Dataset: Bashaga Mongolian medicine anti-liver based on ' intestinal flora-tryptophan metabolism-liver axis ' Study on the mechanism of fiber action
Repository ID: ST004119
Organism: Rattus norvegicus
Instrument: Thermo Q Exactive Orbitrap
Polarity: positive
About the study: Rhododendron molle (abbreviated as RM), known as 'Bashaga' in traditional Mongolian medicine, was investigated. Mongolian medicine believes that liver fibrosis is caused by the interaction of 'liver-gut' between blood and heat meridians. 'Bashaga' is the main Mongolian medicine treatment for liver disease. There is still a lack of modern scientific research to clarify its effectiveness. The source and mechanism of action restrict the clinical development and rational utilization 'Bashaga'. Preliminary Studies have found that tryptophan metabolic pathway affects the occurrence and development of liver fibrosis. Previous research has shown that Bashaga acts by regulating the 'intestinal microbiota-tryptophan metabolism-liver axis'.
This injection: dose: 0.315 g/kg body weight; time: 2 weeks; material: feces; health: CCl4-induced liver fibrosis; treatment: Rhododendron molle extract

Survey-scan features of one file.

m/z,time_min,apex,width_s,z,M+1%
299.258,11.39,1.6e6,11,-,-
496.348,11.39,1.5e6,9,-,-
643.911,11.39,1.3e6,6,2,65
677.479,11.39,1.2e6,9,-,-
663.447,11.39,1.1e6,11,2,76
457.366,11.39,7.6e5,9,-,-
281.247,11.39,7.6e5,13,-,-
395.331,11.39,6.7e5,9,-,-
369.351,11.39,5.6e5,6,-,-
464.388,11.39,2.5e5,9,-,-
621.898,11.43,1.5e6,9,-,-
633.452,11.43,8.5e5,13,-,-
423.362,11.46,2.2e6,13,-,-
589.426,11.46,1.3e6,17,-,-
476.410,11.46,1.3e6,11,1,44
110.522,11.46,1.2e6,11,-,-
886.608,11.46,1.0e6,9,-,-
602.363,11.46,7.5e5,11,-,-
891.563,11.46,6.5e5,9,-,-
483.308,11.50,2.1e6,6,-,-
445.331,11.50,1.6e6,13,-,-
798.556,11.50,1.4e6,6,-,-
661.407,11.50,1.3e6,11,1,57
842.582,11.50,1.3e6,13,-,-
580.350,11.50,1.2e6,6,2,70
545.402,11.50,9.6e5,9,-,-
803.511,11.50,9.4e5,9,-,-
847.537,11.50,9.3e5,9,-,-
522.855,11.50,5.7e5,9,-,-
544.868,11.50,4.1e5,11,-,-
504.441,11.50,4.1e5,15,-,-
496.420,11.53,2.0e6,9,1,32
371.101,11.53,2.0e6,6,-,-
558.337,11.53,1.5e6,6,-,-
429.336,11.53,1.3e6,11,-,-
452.394,11.53,1.3e6,8,-,-
554.175,11.53,1.1e6,6,-,-
413.324,11.53,8.8e5,8,-,-
501.375,11.53,8.7e5,9,-,-
498.364,11.53,6.6e5,9,-,-
485.324,11.53,6.2e5,8,-,-
643.454,11.53,4.1e5,32,1,64
599.464,11.53,3.3e5,9,-,-
301.252,11.53,2.9e5,9,-,-
564.534,11.53,2.2e5,19,-,-
177.164,11.57,1.9e6,11,-,-
193.159,11.57,1.8e6,8,-,-
536.324,11.57,1.7e6,13,2,58
203.179,11.57,1.6e6,11,-,-
175.148,11.57,1.2e6,8,-,-
229.195,11.57,1.1e6,8,-,-
514.311,11.57,1.1e6,6,2,55
315.268,11.57,1.1e6,11,-,-
457.350,11.57,1.0e6,8,-,-
231.211,11.57,9.5e5,8,-,-
215.179,11.57,9.3e5,8,-,-
257.226,11.57,9.1e5,11,-,-
191.179,11.57,8.9e5,11,-,-
233.190,11.57,8.8e5,11,-,-
369.297,11.57,7.8e5,6,-,-
247.205,11.57,7.6e5,13,-,-
245.226,11.57,7.6e5,8,-,-
133.101,11.57,7.4e5,11,-,-
205.195,11.57,7.2e5,8,-,-
163.148,11.57,7.2e5,8,-,-
500.842,11.57,6.0e5,11,-,-
109.102,11.57,5.8e5,11,-,-
408.368,11.57,5.0e5,11,-,-
147.117,11.57,4.3e5,15,-,-
499.340,11.57,4.3e5,13,-,-
261.221,11.57,4.1e5,6,-,-
611.427,11.57,3.6e5,23,-,-
121.101,11.57,3.6e5,11,-,-
243.211,11.57,3.6e5,19,-,-
495.344,11.57,3.0e5,15,-,-
159.117,11.57,2.3e5,8,-,-
511.833,11.60,2.2e6,8,2,70
509.356,11.60,1.9e6,8,2,52
400.379,11.60,1.6e6,11,1,28
614.447,11.60,8.6e5,34,-,-
431.352,11.60,8.5e5,8,-,-
801.441,11.60,5.6e5,8,-,-
411.326,11.60,4.6e5,19,-,-
452.362,11.60,4.3e5,9,-,-
671.485,11.60,3.0e5,21,-,-
659.484,11.60,2.2e5,19,-,-
295.227,11.60,2.2e5,17,-,-
302.232,11.60,2.1e5,15,-,-
165.091,11.64,1.9e6,13,1,15
555.398,11.64,1.6e6,6,2,56
645.469,11.64,1.1e6,13,1,38
395.220,11.64,8.7e5,6,-,-
489.820,11.64,8.1e5,11,-,-
559.517,11.64,5.3e5,13,-,-
309.279,11.64,5.2e5,17,-,-
604.527,11.64,4.9e5,9,-,-
454.338,11.64,4.8e5,9,-,-
526.519,11.64,3.8e5,19,-,-
573.451,11.64,3.3e5,6,-,-
589.482,11.64,3.0e5,26,-,-
